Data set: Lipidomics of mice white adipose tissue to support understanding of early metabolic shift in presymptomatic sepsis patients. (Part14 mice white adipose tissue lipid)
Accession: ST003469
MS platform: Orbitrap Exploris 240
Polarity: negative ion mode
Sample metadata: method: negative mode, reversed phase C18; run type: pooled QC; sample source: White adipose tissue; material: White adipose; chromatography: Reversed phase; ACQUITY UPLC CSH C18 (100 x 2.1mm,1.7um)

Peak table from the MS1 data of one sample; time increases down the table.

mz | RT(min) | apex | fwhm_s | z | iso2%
892.085 | 7.45 | 3.6e5 | 14 | - | -
239.949 | 7.45 | 3.3e5 | 11 | - | -
720.496 | 7.47 | 6.7e5 | 11 | - | -
746.511 | 7.47 | 5.3e5 | 10 | - | -
1043.172 | 7.47 | 4.0e5 | 20 | 1 | -
1045.170 | 7.48 | 4.6e5 | 25 | 1 | -
914.027 | 7.49 | 4.4e5 | 8 | 1 | -
721.500 | 7.51 | 4.1e5 | 8 | - | -
900.181 | 7.52 | 1.4e6 | 10 | - | -
912.029 | 7.52 | 4.2e5 | 5 | - | -
952.181 | 7.53 | 6.5e5 | 12 | - | -
960.049 | 7.54 | 1.9e6 | 8 | 1 | 34
945.081 | 7.54 | 4.5e5 | 7 | - | -
888.107 | 7.54 | 3.8e5 | 12 | - | -
920.082 | 7.55 | 1.2e6 | 8 | 1 | -
749.579 | 7.55 | 9.7e5 | 8 | 1 | -
984.087 | 7.55 | 5.2e5 | 11 | - | -
902.178 | 7.55 | 4.9e5 | 7 | - | -
858.187 | 7.55 | 3.1e5 | 11 | - | -
968.085 | 7.56 | 1.7e6 | 10 | 1 | 95
930.113 | 7.56 | 1.5e6 | 10 | 1 | -
859.184 | 7.56 | 1.2e6 | 10 | - | -
860.184 | 7.56 | 1.1e6 | 10 | - | -
956.122 | 7.56 | 6.3e5 | 23 | - | -
744.026 | 7.56 | 4.1e5 | 7 | - | -
861.548 | 7.56 | 4.0e5 | 8 | - | -
916.112 | 7.56 | 3.5e5 | 3 | - | -
671.100 | 7.57 | 1.7e6 | 7 | 1 | 40
730.106 | 7.57 | 1.6e6 | 8 | 1 | -
789.525 | 7.57 | 1.6e6 | 7 | 1 | -
958.052 | 7.57 | 1.6e6 | 9 | 1 | -
744.209 | 7.57 | 1.1e6 | 7 | 1 | -
861.182 | 7.57 | 1.1e6 | 10 | 1 | 39
654.088 | 7.57 | 1.1e6 | 8 | 1 | 16
747.515 | 7.57 | 6.6e5 | 12 | 1 | -
942.020 | 7.57 | 6.2e5 | 8 | 1 | -
1000.092 | 7.57 | 5.6e5 | 6 | 1 | -
855.133 | 7.57 | 4.5e5 | 9 | 1 | -
521.083 | 7.57 | 4.1e5 | 12 | - | -
918.206 | 7.57 | 4.1e5 | 8 | 1 | -
889.109 | 7.57 | 3.5e5 | 8 | - | -
946.085 | 7.57 | 3.4e5 | 7 | - | -
852.575 | 7.58 | 3.3e6 | 12 | 1 | -
952.050 | 7.58 | 1.4e6 | 9 | 1 | 110
203.087 | 7.58 | 1.1e6 | 14 | - | -
953.121 | 7.58 | 1.1e6 | 24 | 1 | -
811.127 | 7.58 | 8.6e5 | 6 | 1 | 63
901.179 | 7.58 | 8.5e5 | 9 | - | -
892.172 | 7.58 | 7.9e5 | 9 | - | -
972.081 | 7.58 | 7.7e5 | 8 | 1 | -
944.022 | 7.58 | 7.1e5 | 9 | 1 | 62
203.074 | 7.58 | 6.1e5 | 8 | - | -
567.087 | 7.58 | 5.2e5 | 8 | - | -
983.089 | 7.58 | 5.1e5 | 10 | - | -
880.153 | 7.58 | 4.1e5 | 8 | 1 | -
728.108 | 7.59 | 3.2e6 | 10 | - | -
653.087 | 7.59 | 1.5e6 | 10 | - | -
962.084 | 7.59 | 1.1e6 | 10 | - | -
655.067 | 7.59 | 4.5e5 | 7 | - | -
788.523 | 7.60 | 2.6e6 | 10 | - | -
745.067 | 7.60 | 8.9e5 | 8 | - | -
743.026 | 7.60 | 5.3e5 | 9 | - | -
890.104 | 7.60 | 3.3e5 | 8 | - | -
729.108 | 7.61 | 2.7e6 | 10 | - | -
964.081 | 7.61 | 9.9e5 | 9 | 1 | -
580.495 | 7.61 | 7.1e5 | 8 | 1 | -
946.157 | 7.61 | 6.6e5 | 11 | - | -
853.135 | 7.61 | 5.7e5 | 8 | 1 | -
982.087 | 7.61 | 5.0e5 | 10 | - | -
957.051 | 7.61 | 3.8e5 | 6 | - | -
955.120 | 7.63 | 1.2e6 | 25 | - | -
854.581 | 7.63 | 4.8e5 | 12 | - | -
887.109 | 7.63 | 4.5e5 | 10 | - | -
810.527 | 7.64 | 2.1e6 | 9 | 1 | 15
963.083 | 7.64 | 9.9e5 | 9 | - | -
685.150 | 7.66 | 1.1e6 | 8 | 1 | 56
968.174 | 7.66 | 7.2e5 | 6 | - | -
970.171 | 7.66 | 3.1e5 | 8 | 1 | -
1043.174 | 7.66 | 3.1e5 | 10 | - | -
819.550 | 7.66 | 3.1e5 | 9 | 1 | -
824.183 | 7.67 | 3.2e5 | 9 | - | -
658.481 | 7.67 | 3.1e5 | 10 | - | -
1015.088 | 7.67 | 3.1e5 | 8 | 1 | -
1159.161 | 7.67 | 3.0e5 | 5 | - | -
834.565 | 7.68 | 5.6e5 | 10 | 1 | -
877.117 | 7.68 | 4.6e5 | 6 | - | -
757.191 | 7.69 | 2.1e6 | 7 | 1 | 57
879.119 | 7.69 | 6.6e5 | 7 | - | -
969.172 | 7.69 | 6.0e5 | 7 | - | -
878.123 | 7.69 | 5.5e5 | 6 | - | -
1000.505 | 7.69 | 5.3e5 | 8 | 1 | -
373.045 | 7.69 | 3.9e5 | 8 | - | -
919.164 | 7.69 | 3.3e5 | 7 | - | -
639.126 | 7.69 | 3.1e5 | 8 | 1 | -
871.184 | 7.70 | 3.1e6 | 5 | 1 | -
505.051 | 7.70 | 1.8e6 | 6 | 1 | 37
445.084 | 7.70 | 1.6e6 | 7 | 1 | 28
829.194 | 7.70 | 1.5e6 | 8 | 1 | 60
641.105 | 7.70 | 1.1e6 | 6 | 1 | 40
932.517 | 7.70 | 9.3e5 | 9 | 1 | -
917.167 | 7.70 | 8.5e5 | 8 | - | -
857.119 | 7.70 | 7.1e5 | 8 | 1 | 64
792.531 | 7.70 | 5.4e5 | 11 | - | -
938.535 | 7.70 | 4.4e5 | 11 | 1 | -
668.216 | 7.70 | 4.3e5 | 6 | - | -
668.067 | 7.70 | 3.6e5 | 6 | - | -
899.081 | 7.70 | 3.6e5 | 9 | - | -
820.189 | 7.71 | 2.3e6 | 8 | 1 | 62
870.547 | 7.71 | 1.6e6 | 9 | 1 | 17
900.119 | 7.71 | 1.1e6 | 8 | 1 | -
847.087 | 7.71 | 1.0e6 | 8 | 1 | 104
916.166 | 7.71 | 7.5e5 | 8 | - | -
828.197 | 7.71 | 3.7e5 | 7 | - | -
854.522 | 7.71 | 3.5e5 | 8 | 1 | -
952.097 | 7.72 | 1.2e6 | 7 | - | -
884.053 | 7.73 | 2.8e6 | 10 | 1 | 56
882.055 | 7.73 | 2.3e6 | 10 | 1 | -
890.090 | 7.73 | 7.4e5 | 8 | 1 | -
918.165 | 7.73 | 4.6e5 | 8 | - | -
942.068 | 7.73 | 4.5e5 | 8 | 1 | 97
836.542 | 7.77 | 3.3e5 | 10 | - | -
970.093 | 7.78 | 6.1e5 | 18 | - | -
219.845 | 7.78 | 3.4e5 | 14 | - | -
688.492 | 7.79 | 7.2e5 | 8 | 1 | -
210.950 | 7.79 | 4.7e5 | 16 | - | -
206.973 | 7.80 | 2.3e6 | 18 | - | -
256.955 | 7.80 | 4.3e5 | 15 | - | -
978.132 | 7.80 | 4.1e5 | 18 | 1 | 45
221.025 | 7.81 | 3.6e5 | 16 | - | -
966.103 | 7.82 | 6.7e5 | 12 | 1 | 97
976.132 | 7.82 | 5.5e5 | 14 | - | -
708.497 | 7.83 | 7.1e5 | 8 | 1 | -
862.092 | 7.84 | 2.9e6 | 8 | 1 | 83
852.063 | 7.84 | 2.1e6 | 8 | 1 | -
842.034 | 7.84 | 4.5e5 | 8 | 1 | -
854.061 | 7.85 | 2.3e6 | 8 | 1 | 45
878.141 | 7.85 | 3.5e5 | 5 | - | -
872.119 | 7.86 | 1.4e6 | 9 | 1 | 57
844.032 | 7.86 | 5.8e5 | 7 | 1 | 59
931.132 | 7.88 | 6.5e5 | 10 | - | -
958.060 | 7.89 | 5.3e5 | 12 | 1 | -
929.131 | 7.89 | 5.2e5 | 10 | 1 | -
956.151 | 7.89 | 4.3e5 | 8 | 1 | 80
877.127 | 7.89 | 3.8e5 | 5 | - | -
1028.048 | 7.90 | 9.1e5 | 8 | - | -
941.160 | 7.90 | 7.4e5 | 10 | 1 | 31
1020.016 | 7.90 | 4.0e5 | 8 | 1 | 74
1018.019 | 7.90 | 3.3e5 | 8 | 1 | -
803.105 | 7.91 | 2.7e6 | 12 | 1 | 61
922.076 | 7.91 | 2.0e6 | 8 | 1 | 94
903.155 | 7.91 | 1.2e6 | 7 | 1 | 58
897.186 | 7.91 | 1.0e6 | 7 | - | -
1030.046 | 7.91 | 1.0e6 | 7 | 1 | 46
815.176 | 7.91 | 9.1e5 | 9 | 1 | -
960.052 | 7.91 | 6.7e5 | 8 | 1 | 44
932.103 | 7.92 | 2.4e6 | 8 | 1 | 70
1007.148 | 7.92 | 1.7e6 | 11 | 1 | 85
898.190 | 7.92 | 1.1e6 | 8 | 1 | 33
896.187 | 7.92 | 1.0e6 | 8 | - | -
1011.128 | 7.92 | 8.5e5 | 7 | 1 | 22
958.533 | 7.92 | 3.8e5 | 12 | - | -
1038.077 | 7.93 | 1.1e6 | 7 | 1 | 72
786.529 | 7.93 | 1.1e6 | 11 | 1 | -
1029.049 | 7.93 | 9.0e5 | 7 | - | -
896.562 | 7.93 | 6.2e5 | 11 | 1 | -
969.095 | 7.93 | 4.9e5 | 14 | - | -
806.495 | 7.96 | 3.1e5 | 7 | - | -
1050.153 | 7.98 | 3.2e6 | 6 | 1 | 79
1102.132 | 7.98 | 3.7e5 | 5 | - | -
1100.132 | 7.98 | 3.3e5 | 6 | - | -
878.125 | 7.99 | 6.6e5 | 16 | 1 | 44
595.124 | 7.99 | 4.8e5 | 14 | - | -
967.173 | 8.01 | 7.6e5 | 9 | - | -
1066.209 | 8.02 | 3.6e5 | 5 | - | -
715.511 | 8.02 | 3.2e5 | 5 | - | -
939.163 | 8.03 | 1.1e6 | 7 | 1 | -
1045.175 | 8.03 | 1.1e6 | 10 | - | -
1066.068 | 8.03 | 4.7e5 | 4 | - | -
957.121 | 8.04 | 1.3e6 | 8 | 1 | 34
1006.153 | 8.04 | 1.0e6 | 12 | - | -
877.125 | 8.04 | 7.8e5 | 10 | - | -
325.184 | 8.04 | 4.5e5 | 85 | - | -
1019.221 | 8.05 | 1.7e6 | 10 | - | -
304.914 | 8.05 | 1.1e6 | 14 | - | -
997.123 | 8.05 | 9.4e5 | 14 | 1 | -
1027.156 | 8.05 | 6.6e5 | 8 | 1 | -
1070.062 | 8.05 | 5.8e5 | 5 | - | -
288.937 | 8.05 | 4.7e5 | 8 | - | -
1000.125 | 8.05 | 3.9e5 | 8 | - | -
238.561 | 8.05 | 3.8e5 | 7 | - | -
1030.093 | 8.06 | 3.2e6 | 14 | - | -
299.043 | 8.06 | 2.8e6 | 8 | - | -
976.232 | 8.06 | 1.5e6 | 8 | - | -
1043.179 | 8.06 | 1.1e6 | 8 | 1 | -
731.176 | 8.06 | 1.0e6 | 14 | - | -
973.220 | 8.06 | 8.5e5 | 8 | - | -
239.076 | 8.06 | 7.7e5 | 3 | - | -
1071.178 | 8.06 | 4.7e5 | 7 | - | -
238.305 | 8.06 | 4.7e5 | 7 | - | -
981.119 | 8.06 | 3.4e5 | 4 | - | -
729.178 | 8.07 | 1.7e6 | 17 | - | -
317.072 | 8.07 | 1.2e6 | 8 | - | -
1077.112 | 8.07 | 5.6e5 | 8 | 1 | -
746.512 | 8.07 | 5.5e5 | 8 | - | -
1091.105 | 8.07 | 5.4e5 | 8 | - | -
1034.155 | 8.07 | 5.3e5 | 5 | 1 | -
243.053 | 8.07 | 5.0e5 | 6 | - | -
1102.052 | 8.07 | 3.9e5 | 6 | - | -
952.107 | 8.08 | 3.3e6 | 8 | 1 | -
952.133 | 8.08 | 2.9e6 | 7 | - | -
1005.152 | 8.08 | 1.3e6 | 10 | - | -
1049.117 | 8.08 | 9.6e5 | 8 | - | -
1046.173 | 8.08 | 9.4e5 | 7 | - | -
985.214 | 8.08 | 8.3e5 | 8 | 1 | 80
237.813 | 8.08 | 7.9e5 | 8 | - | -
836.582 | 8.08 | 4.7e5 | 8 | - | -
1034.090 | 8.09 | 2.8e6 | 13 | 1 | 32
1031.093 | 8.09 | 2.5e6 | 13 | - | -
1020.223 | 8.09 | 1.7e6 | 10 | - | -
863.163 | 8.09 | 1.3e6 | 16 | 1 | 85
999.124 | 8.09 | 8.8e5 | 8 | - | -
1079.113 | 8.09 | 8.3e5 | 8 | - | -
238.063 | 8.09 | 7.8e5 | 8 | - | -
1048.117 | 8.09 | 7.6e5 | 6 | - | -
238.312 | 8.09 | 7.1e5 | 8 | - | -
655.159 | 8.09 | 7.1e5 | 8 | - | -
1068.064 | 8.09 | 6.9e5 | 7 | - | -
787.163 | 8.09 | 6.8e5 | 9 | - | -
201.071 | 8.09 | 6.1e5 | 16 | - | -
1087.127 | 8.09 | 5.4e5 | 3 | - | -
952.362 | 8.10 | 2.7e6 | 8 | 1 | 49
741.160 | 8.10 | 2.4e6 | 8 | - | -
580.070 | 8.10 | 2.2e6 | 8 | - | -
742.161 | 8.10 | 2.2e6 | 7 | - | -
995.124 | 8.10 | 8.0e5 | 12 | - | -
656.160 | 8.10 | 6.7e5 | 12 | - | -
732.176 | 8.10 | 6.2e5 | 6 | - | -
581.069 | 8.11 | 1.6e6 | 6 | 1 | -
937.182 | 8.11 | 1.1e6 | 7 | - | -
1092.103 | 8.11 | 7.3e5 | 12 | 1 | -
1025.199 | 8.12 | 2.1e6 | 14 | 1 | -
1047.114 | 8.12 | 6.7e5 | 7 | - | -
1090.106 | 8.12 | 6.4e5 | 11 | - | -
938.182 | 8.14 | 1.5e6 | 6 | 1 | -
203.074 | 8.14 | 1.1e6 | 15 | - | -
870.545 | 8.14 | 9.5e5 | 8 | - | -
242.943 | 8.14 | 5.0e5 | 11 | - | -
227.495 | 8.14 | 4.4e5 | 13 | - | -
203.087 | 8.15 | 3.1e6 | 14 | - | -
227.492 | 8.15 | 5.1e5 | 12 | - | -
510.119 | 8.15 | 4.8e5 | 6 | - | -
671.098 | 8.16 | 2.4e6 | 8 | 1 | -
654.086 | 8.16 | 2.2e6 | 7 | 1 | 29
877.213 | 8.16 | 1.5e6 | 13 | 1 | -
203.082 | 8.16 | 1.2e6 | 14 | - | -
760.548 | 8.16 | 1.0e6 | 9 | 1 | -
820.173 | 8.16 | 9.3e5 | 9 | - | -
805.196 | 8.16 | 9.2e5 | 5 | 1 | -
674.097 | 8.16 | 5.5e5 | 7 | - | -
713.145 | 8.16 | 5.2e5 | 16 | - | -
653.087 | 8.17 | 2.8e6 | 9 | - | -
673.098 | 8.19 | 1.2e6 | 7 | - | -
812.128 | 8.19 | 7.0e5 | 8 | - | -
745.251 | 8.19 | 5.5e5 | 7 | - | -
861.183 | 8.20 | 1.1e6 | 10 | 1 | -
813.126 | 8.20 | 6.6e5 | 7 | - | -
901.178 | 8.21 | 9.0e5 | 10 | 1 | -
811.127 | 8.22 | 9.6e5 | 8 | - | -
796.597 | 8.22 | 5.5e5 | 7 | - | -
744.025 | 8.22 | 5.5e5 | 5 | - | -
887.112 | 8.22 | 4.1e5 | 4 | - | -
907.150 | 8.23 | 1.2e6 | 6 | 1 | -
859.184 | 8.23 | 7.4e5 | 11 | 1 | -
863.182 | 8.23 | 5.0e5 | 8 | - | -
736.548 | 8.23 | 4.7e5 | 6 | - | -
960.051 | 8.24 | 6.0e5 | 9 | 1 | -
865.592 | 8.24 | 4.5e5 | 8 | - | -
956.123 | 8.24 | 3.1e5 | 8 | - | -
930.113 | 8.25 | 7.2e5 | 7 | 1 | -
852.573 | 8.25 | 6.6e5 | 11 | - | -
959.056 | 8.25 | 5.5e5 | 6 | - | -
920.082 | 8.25 | 5.1e5 | 6 | 1 | -
970.083 | 8.25 | 4.8e5 | 9 | - | -
854.588 | 8.25 | 4.1e5 | 7 | - | -
1164.106 | 8.25 | 4.0e5 | 8 | 1 | -
983.091 | 8.25 | 3.6e5 | 4 | - | -
906.151 | 8.27 | 2.1e6 | 8 | - | -
811.570 | 8.27 | 5.7e5 | 9 | - | -
892.171 | 8.27 | 4.9e5 | 12 | - | -
830.583 | 8.27 | 4.0e5 | 16 | - | -
918.206 | 8.27 | 3.3e5 | 8 | - | -
958.053 | 8.28 | 5.0e5 | 7 | - | -
962.051 | 8.28 | 4.4e5 | 6 | - | -
875.157 | 8.29 | 1.3e6 | 16 | 1 | -
1146.095 | 8.29 | 8.9e5 | 9 | 1 | -
1056.045 | 8.29 | 6.9e5 | 8 | 1 | -
853.580 | 8.29 | 4.1e5 | 9 | - | -
879.194 | 8.30 | 3.2e6 | 8 | 1 | 62
790.561 | 8.30 | 2.1e6 | 10 | 1 | -
810.566 | 8.30 | 1.2e6 | 10 | - | -
1145.093 | 8.30 | 7.5e5 | 8 | - | -
1055.043 | 8.30 | 5.3e5 | 10 | - | -
1101.050 | 8.30 | 5.0e5 | 7 | 1 | 107
1163.106 | 8.30 | 4.1e5 | 8 | - | -
757.191 | 8.32 | 9.5e5 | 8 | 1 | 51
1131.132 | 8.32 | 6.9e5 | 8 | 1 | 92
1058.042 | 8.32 | 4.5e5 | 8 | - | -
1148.094 | 8.32 | 4.3e5 | 10 | - | -
1166.104 | 8.33 | 3.0e5 | 7 | - | -
595.098 | 8.34 | 1.3e6 | 7 | 1 | 39
877.119 | 8.34 | 8.0e5 | 11 | - | -
1134.134 | 8.34 | 5.3e5 | 9 | 1 | 43
446.085 | 8.34 | 4.1e5 | 7 | - | -
902.113 | 8.35 | 1.9e6 | 8 | 1 | 52
892.084 | 8.35 | 1.8e6 | 9 | 1 | 85
1087.127 | 8.35 | 1.6e6 | 8 | 1 | 38
1085.128 | 8.35 | 1.4e6 | 9 | 1 | -
878.122 | 8.35 | 7.4e5 | 11 | 1 | 44
814.500 | 8.35 | 7.0e5 | 10 | 1 | 16
820.189 | 8.35 | 6.4e5 | 6 | 1 | 58
793.170 | 8.36 | 9.0e5 | 6 | 1 | 95
445.084 | 8.36 | 8.0e5 | 10 | - | -
1054.152 | 8.36 | 7.3e5 | 12 | 1 | 30
722.513 | 8.36 | 6.3e5 | 9 | 1 | 14
967.174 | 8.36 | 5.9e5 | 14 | 1 | -
884.053 | 8.36 | 4.9e5 | 10 | 1 | 53
882.056 | 8.37 | 4.0e5 | 9 | 1 | -
937.181 | 8.38 | 2.5e6 | 7 | 1 | 84
876.469 | 8.38 | 5.2e5 | 8 | 1 | -
1005.163 | 8.38 | 4.6e5 | 8 | 1 | -
941.168 | 8.38 | 3.1e5 | 5 | - | -
1046.114 | 8.40 | 4.2e5 | 20 | 1 | -
957.152 | 8.41 | 3.6e5 | 8 | - | -
997.071 | 8.41 | 3.2e5 | 10 | 1 | -
1007.149 | 8.42 | 1.3e6 | 10 | 1 | 80
929.132 | 8.42 | 1.1e6 | 9 | 1 | 103
803.104 | 8.42 | 9.1e5 | 10 | - | -
804.105 | 8.42 | 7.5e5 | 12 | 1 | 41
958.150 | 8.42 | 4.3e5 | 8 | - | -
843.167 | 8.42 | 3.1e5 | 6 | 1 | 66
862.092 | 8.43 | 3.4e5 | 6 | 1 | 78
992.072 | 8.44 | 2.5e6 | 7 | 1 | 73
984.042 | 8.44 | 1.4e6 | 7 | 1 | 43
982.043 | 8.44 | 1.2e6 | 7 | 1 | -
963.123 | 8.44 | 6.4e5 | 9 | 1 | 79
956.151 | 8.44 | 4.7e5 | 6 | - | -
728.108 | 8.45 | 8.0e5 | 12 | - | -
962.081 | 8.45 | 4.4e5 | 10 | - | -
952.052 | 8.47 | 5.0e5 | 15 | 1 | 97
817.157 | 8.48 | 2.1e6 | 13 | 1 | 66
729.108 | 8.48 | 6.5e5 | 11 | 1 | 21
727.108 | 8.49 | 1.1e6 | 12 | - | -
595.123 | 8.49 | 3.1e5 | 42 | - | -
762.565 | 8.50 | 3.1e5 | 23 | - | -
804.197 | 8.51 | 8.4e5 | 34 | - | -
806.195 | 8.51 | 3.6e5 | 16 | - | -
808.510 | 8.55 | 4.1e5 | 10 | 1 | -
933.142 | 8.55 | 3.1e5 | 6 | - | -
1106.983 | 8.56 | 6.0e5 | 18 | - | -
1044.011 | 8.56 | 4.9e5 | 16 | - | -
1042.015 | 8.56 | 4.0e5 | 16 | 1 | -
953.122 | 8.57 | 3.3e6 | 9 | - | -
954.122 | 8.57 | 3.2e6 | 9 | 1 | 53
863.162 | 8.57 | 1.4e6 | 8 | 1 | 67
1097.086 | 8.57 | 9.3e5 | 9 | 1 | 86
1052.041 | 8.57 | 6.4e5 | 11 | 1 | 88
937.111 | 8.57 | 5.6e5 | 9 | 1 | 32
1023.091 | 8.57 | 4.6e5 | 16 | 1 | -
812.543 | 8.57 | 3.9e5 | 11 | 1 | -
863.077 | 8.57 | 3.7e5 | 17 | 1 | 64
981.117 | 8.57 | 3.5e5 | 10 | 1 | 65
855.132 | 8.57 | 3.3e5 | 13 | 1 | -
1116.011 | 8.58 | 7.7e5 | 11 | 1 | 107
1026.165 | 8.58 | 4.6e5 | 9 | - | -
1067.122 | 8.58 | 3.1e5 | 9 | 1 | 77
588.476 | 8.59 | 9.1e5 | 7 | 1 | 36
772.528 | 8.59 | 8.6e5 | 11 | 1 | 19
1045.010 | 8.59 | 3.6e5 | 15 | - | -
552.499 | 8.60 | 6.0e5 | 8 | 1 | -
1027.160 | 8.60 | 5.2e5 | 10 | 1 | 38
1025.161 | 8.60 | 3.5e5 | 9 | - | -
598.505 | 8.61 | 2.4e6 | 9 | 1 | 11
615.495 | 8.61 | 5.3e5 | 9 | 1 | -
722.513 | 8.69 | 5.1e5 | 9 | 1 | 15
1105.982 | 8.71 | 6.4e5 | 18 | - | -
1025.087 | 8.71 | 3.3e5 | 18 | - | -
1107.980 | 8.74 | 9.1e5 | 18 | 1 | 67
812.582 | 8.74 | 4.8e5 | 11 | 1 | 13
937.182 | 8.74 | 4.4e5 | 9 | 1 | 85
1026.071 | 8.76 | 1.2e6 | 11 | 1 | 104
567.088 | 8.76 | 9.1e5 | 9 | 1 | 34
968.085 | 8.76 | 8.5e5 | 10 | 1 | 98
1036.094 | 8.76 | 7.8e5 | 16 | 1 | 59
1017.040 | 8.76 | 4.4e5 | 9 | - | -
1016.038 | 8.76 | 4.2e5 | 10 | - | -
1146.137 | 8.76 | 3.7e5 | 9 | 1 | -
522.083 | 8.76 | 3.1e5 | 9 | - | -
801.126 | 8.77 | 6.8e5 | 11 | 1 | 58
1018.038 | 8.77 | 6.1e5 | 10 | 1 | 59
978.111 | 8.77 | 4.6e5 | 10 | 1 | 84
